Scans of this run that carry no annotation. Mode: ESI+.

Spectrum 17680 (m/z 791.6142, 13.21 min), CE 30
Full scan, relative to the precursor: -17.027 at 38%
strong (>30%): 184.073 185.077 186.078
medium (5-30%): 86.096 161.810 187.079 199.133 265.940

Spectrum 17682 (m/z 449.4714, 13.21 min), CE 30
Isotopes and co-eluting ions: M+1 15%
strong (>30%): 83.086 107.107 134.138 154.667

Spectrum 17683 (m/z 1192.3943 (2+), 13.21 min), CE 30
strong (>30%): 184.073
medium (5-30%): 167.469 185.077 203.536 504.347 505.343 741.521 750.518 808.583 809.590

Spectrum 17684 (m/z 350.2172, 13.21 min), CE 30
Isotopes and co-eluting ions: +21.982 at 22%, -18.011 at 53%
strong (>30%): 50.184 83.499 95.347 110.068 173.952 204.278

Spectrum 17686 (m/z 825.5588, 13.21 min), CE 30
strong (>30%): 184.073
medium (5-30%): 185.077
weak (<5%): 125.000 162.957 186.078

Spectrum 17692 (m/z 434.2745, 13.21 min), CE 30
strong (>30%): 59.379 138.840 212.606 395.067 424.744

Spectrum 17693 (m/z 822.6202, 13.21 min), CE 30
strong (>30%): 184.073
weak (<5%): 86.096 124.999 185.077 605.554

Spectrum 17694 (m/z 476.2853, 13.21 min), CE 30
strong (>30%): 86.088 116.091 253.982 328.892

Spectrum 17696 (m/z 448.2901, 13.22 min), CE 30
strong (>30%): 88.111 164.872 276.171 391.995

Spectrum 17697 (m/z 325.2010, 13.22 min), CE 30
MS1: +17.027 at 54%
strong (>30%): 84.171 137.739

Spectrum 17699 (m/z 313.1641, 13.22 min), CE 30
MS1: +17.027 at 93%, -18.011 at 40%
strong (>30%): 56.394 61.808 63.944 106.343 183.626 296.200

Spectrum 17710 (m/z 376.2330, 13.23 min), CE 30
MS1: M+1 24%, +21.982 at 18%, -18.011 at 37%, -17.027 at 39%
strong (>30%): 52.355 58.623 67.545 67.968 97.064 104.824 167.861 217.631 246.587 349.621

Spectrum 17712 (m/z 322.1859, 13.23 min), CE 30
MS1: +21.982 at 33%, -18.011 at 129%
strong (>30%): 58.314 60.378 111.310 147.236 253.350 272.672 302.765

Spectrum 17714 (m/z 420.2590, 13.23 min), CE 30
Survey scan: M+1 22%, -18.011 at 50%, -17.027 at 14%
strong (>30%): 58.517 72.952 120.244 142.435 154.305 352.980

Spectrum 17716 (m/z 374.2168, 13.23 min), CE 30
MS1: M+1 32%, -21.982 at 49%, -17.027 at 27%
strong (>30%): 55.702 81.851 107.900 112.496 115.726 165.718 237.780 257.289

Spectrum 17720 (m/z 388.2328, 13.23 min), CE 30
strong (>30%): 56.999 70.010 88.112 208.095 211.187 284.031 342.693

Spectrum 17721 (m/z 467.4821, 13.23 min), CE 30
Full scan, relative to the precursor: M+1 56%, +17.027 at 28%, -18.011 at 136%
strong (>30%): 52.978 57.937 89.060 407.836

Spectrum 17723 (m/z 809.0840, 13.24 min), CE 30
strong (>30%): 146.982 625.516
medium (5-30%): 86.096 603.534 604.538 626.520 749.508 750.512
weak (<5%): 95.085 467.253

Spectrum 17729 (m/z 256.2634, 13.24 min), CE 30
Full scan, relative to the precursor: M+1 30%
strong (>30%): 256.263
medium (5-30%): 66.964 72.001 79.987

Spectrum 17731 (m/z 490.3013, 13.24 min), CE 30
strong (>30%): 54.290 62.141 78.380 88.112 111.734 191.282 242.457 444.767

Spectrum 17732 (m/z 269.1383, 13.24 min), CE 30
strong (>30%): 62.218 73.010 90.616 123.080 126.498 128.513 164.440 187.323 188.910

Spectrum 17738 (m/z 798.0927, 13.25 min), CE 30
strong (>30%): 184.073
weak (<5%): 86.096 125.000

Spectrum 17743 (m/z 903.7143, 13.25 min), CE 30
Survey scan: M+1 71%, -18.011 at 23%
strong (>30%): 184.073
medium (5-30%): 300.016 301.015 504.346 786.596
weak (<5%): 505.348

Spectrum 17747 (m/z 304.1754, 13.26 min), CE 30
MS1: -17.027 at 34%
strong (>30%): 54.982 60.661 123.047 181.322 199.917

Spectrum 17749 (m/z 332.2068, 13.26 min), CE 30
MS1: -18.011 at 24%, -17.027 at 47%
strong (>30%): 153.570 273.725

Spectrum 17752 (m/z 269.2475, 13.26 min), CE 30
strong (>30%): 75.804 80.223 97.022 108.467 110.956 132.570 165.091

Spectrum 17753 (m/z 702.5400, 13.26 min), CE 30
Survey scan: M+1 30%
strong (>30%): 89.060 104.861 133.086

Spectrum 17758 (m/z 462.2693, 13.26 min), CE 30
strong (>30%): 74.957 102.127 185.230 293.317

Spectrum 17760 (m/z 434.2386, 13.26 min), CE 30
strong (>30%): 53.988 64.952 76.952 88.112 97.065 257.967 423.336

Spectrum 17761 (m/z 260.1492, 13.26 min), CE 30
strong (>30%): 67.531 93.675 110.454 130.947 142.619 161.056 167.071

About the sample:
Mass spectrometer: Thermo Orbitrap ID-X Tribrid
Method: positive mode lipidomics, C18
Run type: pooled QC
Sample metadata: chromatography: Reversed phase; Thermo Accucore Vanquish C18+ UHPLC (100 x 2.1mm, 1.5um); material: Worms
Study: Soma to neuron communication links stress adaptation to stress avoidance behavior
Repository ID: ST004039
